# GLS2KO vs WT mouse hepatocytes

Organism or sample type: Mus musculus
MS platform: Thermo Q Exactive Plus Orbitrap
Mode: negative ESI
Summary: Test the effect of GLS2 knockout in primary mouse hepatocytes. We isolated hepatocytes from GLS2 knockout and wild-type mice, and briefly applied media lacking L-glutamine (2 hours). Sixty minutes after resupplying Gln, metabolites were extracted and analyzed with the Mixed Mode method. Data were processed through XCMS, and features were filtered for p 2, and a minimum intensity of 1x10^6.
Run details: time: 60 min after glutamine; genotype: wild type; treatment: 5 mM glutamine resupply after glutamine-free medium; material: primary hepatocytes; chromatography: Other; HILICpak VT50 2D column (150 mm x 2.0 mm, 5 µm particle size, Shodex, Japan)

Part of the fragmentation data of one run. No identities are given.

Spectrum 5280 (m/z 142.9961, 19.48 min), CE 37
75.0088 -- 100;
72.7992 -- 18;
125.5755 -- 12;
86.8289 -- 10;
99.1701 -- 10;
83.3742 -- 10

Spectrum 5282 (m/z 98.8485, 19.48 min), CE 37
82.9542 -- 100

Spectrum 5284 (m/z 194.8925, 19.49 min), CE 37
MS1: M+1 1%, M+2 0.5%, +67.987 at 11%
126.9049 -- 100;
194.8925 -- 4

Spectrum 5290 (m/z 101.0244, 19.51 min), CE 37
84.9513 -- 100

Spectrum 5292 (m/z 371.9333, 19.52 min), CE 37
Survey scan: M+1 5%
126.9050 -- 100

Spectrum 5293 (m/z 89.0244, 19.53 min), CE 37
89.0245 -- 100;
78.9743 -- 42;
50.7940 -- 40;
69.3535 -- 40;
58.0845 -- 38;
52.7188 -- 36

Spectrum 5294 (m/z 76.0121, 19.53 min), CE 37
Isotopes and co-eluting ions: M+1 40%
76.0122 -- 100;
57.2129 -- 14;
50.7306 -- 12;
68.8892 -- 11

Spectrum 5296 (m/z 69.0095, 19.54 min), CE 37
69.0093 -- 100;
68.2109 -- 15

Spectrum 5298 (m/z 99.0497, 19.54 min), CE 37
82.9543 -- 100

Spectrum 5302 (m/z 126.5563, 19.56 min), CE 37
126.9051 -- 100

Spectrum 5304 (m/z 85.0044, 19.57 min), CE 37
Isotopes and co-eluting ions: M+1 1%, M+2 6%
85.0045 -- 100;
71.3192 -- 10;
64.8173 -- 4

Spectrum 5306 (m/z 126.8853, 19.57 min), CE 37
126.9052 -- 100;
127.0486 -- 1

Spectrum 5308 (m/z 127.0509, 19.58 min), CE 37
126.9051 -- 100

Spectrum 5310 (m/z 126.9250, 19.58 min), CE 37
126.9052 -- 100;
127.0489 -- 1

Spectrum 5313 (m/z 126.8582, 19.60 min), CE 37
126.9052 -- 100;
127.0495 -- 1

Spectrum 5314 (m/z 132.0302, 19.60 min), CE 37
88.0405 -- 100;
115.6604 -- 90;
62.0233 -- 72

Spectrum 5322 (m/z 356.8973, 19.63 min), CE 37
126.9052 -- 100;
200.7459 -- 4;
213.5039 -- 4;
224.2354 -- 4;
90.5333 -- 4;
112.9858 -- 4

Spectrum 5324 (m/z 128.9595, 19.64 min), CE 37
71.9744 -- 100;
66.7416 -- 58;
65.4030 -- 54;
71.9709 -- 52

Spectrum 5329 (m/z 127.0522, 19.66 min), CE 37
126.9052 -- 100;
127.0489 -- 1

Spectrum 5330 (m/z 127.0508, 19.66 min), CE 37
126.9052 -- 100;
127.0497 -- 1

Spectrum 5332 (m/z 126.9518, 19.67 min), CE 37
126.9051 -- 100

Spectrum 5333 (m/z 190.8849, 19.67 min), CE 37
190.8849 -- 100;
174.8902 -- 38;
147.9995 -- 4;
86.8952 -- 4

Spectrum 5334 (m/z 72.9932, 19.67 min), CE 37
72.9930 -- 100;
58.5976 -- 80

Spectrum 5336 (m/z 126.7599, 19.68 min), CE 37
126.9051 -- 100

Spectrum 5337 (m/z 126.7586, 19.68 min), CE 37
126.9051 -- 100

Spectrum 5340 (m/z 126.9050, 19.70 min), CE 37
126.9052 -- 100

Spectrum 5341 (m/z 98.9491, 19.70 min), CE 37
98.9490 -- 100;
82.9541 -- 5

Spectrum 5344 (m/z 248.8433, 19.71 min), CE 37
98.9491 -- 100;
248.8435 -- 16;
126.9051 -- 10;
112.9858 -- 7

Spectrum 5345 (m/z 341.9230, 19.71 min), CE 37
126.9051 -- 100;
253.1711 -- 3;
266.4402 -- 3;
109.5755 -- 3;
117.2814 -- 3;
144.5575 -- 3;
63.7591 -- 3;
70.1207 -- 3

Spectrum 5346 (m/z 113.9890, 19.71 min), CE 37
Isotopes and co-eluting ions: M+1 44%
52.3029 -- 100;
90.3955 -- 94

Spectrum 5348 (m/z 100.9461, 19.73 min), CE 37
100.9462 -- 100;
84.9513 -- 4

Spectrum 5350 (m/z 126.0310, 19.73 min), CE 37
126.0308 -- 100;
115.2400 -- 56

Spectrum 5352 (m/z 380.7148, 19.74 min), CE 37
126.9051 -- 100;
380.7151 -- 15

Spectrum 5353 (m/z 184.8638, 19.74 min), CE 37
126.9052 -- 100;
184.8643 -- 38;
72.5605 -- 8;
70.3538 -- 4;
72.1392 -- 4;
93.3605 -- 4;
141.7420 -- 4;
132.1056 -- 4;
94.4540 -- 3;
61.5280 -- 3;
82.7168 -- 3

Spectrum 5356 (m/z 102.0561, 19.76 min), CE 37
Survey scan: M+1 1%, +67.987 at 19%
71.7472 -- 100;
102.0558 -- 70

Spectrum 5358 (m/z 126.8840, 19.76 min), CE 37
126.9051 -- 100;
127.0496 -- 1

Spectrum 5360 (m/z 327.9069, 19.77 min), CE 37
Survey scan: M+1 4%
126.9051 -- 100

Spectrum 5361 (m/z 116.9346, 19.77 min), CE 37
73.0295 -- 100;
116.9348 -- 21;
99.0088 -- 4;
50.9257 -- 3

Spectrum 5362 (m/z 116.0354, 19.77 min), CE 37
89.0146 -- 100;
50.4759 -- 67;
70.1161 -- 59;
50.8110 -- 57

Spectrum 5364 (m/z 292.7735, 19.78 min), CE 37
126.9052 -- 100;
292.7737 -- 35

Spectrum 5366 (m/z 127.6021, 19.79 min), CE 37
80.8908 -- 100;
125.9042 -- 91;
70.9545 -- 89

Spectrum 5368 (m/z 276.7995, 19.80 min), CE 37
126.9051 -- 100;
276.7995 -- 89

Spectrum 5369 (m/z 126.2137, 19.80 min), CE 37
126.2110 -- 100;
72.8413 -- 90;
65.9609 -- 59;
93.4049 -- 57;
94.4346 -- 56;
68.8090 -- 48

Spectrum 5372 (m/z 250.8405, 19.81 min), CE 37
100.9462 -- 100;
250.8405 -- 15;
126.9053 -- 12

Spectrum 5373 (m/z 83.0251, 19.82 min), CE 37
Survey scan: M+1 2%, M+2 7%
83.0252 -- 100;
72.0356 -- 8;
72.0388 -- 6;
66.5130 -- 5

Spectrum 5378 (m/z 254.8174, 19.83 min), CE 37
126.9052 -- 100;
254.8172 -- 5;
62.0087 -- 5;
148.1459 -- 4

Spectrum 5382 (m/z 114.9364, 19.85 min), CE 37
114.9364 -- 100;
110.5950 -- 5;
72.4124 -- 5;
80.1262 -- 5;
106.4461 -- 4;
52.7630 -- 4;
75.6346 -- 4;
54.3715 -- 4;
50.7124 -- 4;
59.4313 -- 4

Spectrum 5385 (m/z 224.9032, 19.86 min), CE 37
126.9050 -- 100;
224.9037 -- 4

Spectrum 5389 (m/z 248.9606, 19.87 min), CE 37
98.9491 -- 100;
126.9051 -- 10;
112.9857 -- 6

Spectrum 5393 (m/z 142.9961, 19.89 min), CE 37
75.0086 -- 100;
72.2884 -- 20;
72.2918 -- 17;
94.7616 -- 15;
115.0278 -- 14;
82.9815 -- 14;
57.8792 -- 13

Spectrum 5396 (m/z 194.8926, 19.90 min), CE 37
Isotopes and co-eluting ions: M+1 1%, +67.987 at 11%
126.9051 -- 100;
194.8928 -- 3

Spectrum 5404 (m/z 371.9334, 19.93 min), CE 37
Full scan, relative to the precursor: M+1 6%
126.9051 -- 100

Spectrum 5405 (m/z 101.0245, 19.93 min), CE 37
84.9512 -- 100

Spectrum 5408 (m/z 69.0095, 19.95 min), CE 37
69.0094 -- 100;
51.2149 -- 12

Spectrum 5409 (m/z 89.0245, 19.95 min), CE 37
89.0242 -- 100;
74.5554 -- 32;
59.8313 -- 31

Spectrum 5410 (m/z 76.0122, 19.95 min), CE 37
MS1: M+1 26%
76.0123 -- 100;
55.1232 -- 16;
51.8032 -- 16

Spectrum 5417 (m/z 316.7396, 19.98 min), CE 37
316.7395 -- 100;
112.9858 -- 46;
126.9053 -- 32;
66.9900 -- 5;
280.0206 -- 5;
278.3497 -- 5;
167.0519 -- 4;
50.0188 -- 4

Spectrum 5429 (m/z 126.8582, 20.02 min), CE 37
126.9053 -- 100;
127.0492 -- 1

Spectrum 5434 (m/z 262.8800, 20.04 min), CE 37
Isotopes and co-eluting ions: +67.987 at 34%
126.9053 -- 100;
194.8931 -- 13;
68.3564 -- 8;
118.4208 -- 8;
100.3788 -- 7;
120.4886 -- 7;
72.9478 -- 7;
54.8276 -- 7

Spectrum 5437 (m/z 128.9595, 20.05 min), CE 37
73.0826 -- 100;
121.9673 -- 79;
79.1113 -- 72;
91.9902 -- 69;
86.9306 -- 63

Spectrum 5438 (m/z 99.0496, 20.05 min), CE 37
82.9542 -- 100

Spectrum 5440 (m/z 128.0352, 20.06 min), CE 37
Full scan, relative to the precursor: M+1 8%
128.0354 -- 100;
72.4157 -- 25;
56.5622 -- 16;
64.4980 -- 16;
64.1092 -- 14

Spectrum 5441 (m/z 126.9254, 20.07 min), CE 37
126.9052 -- 100;
127.0495 -- 1
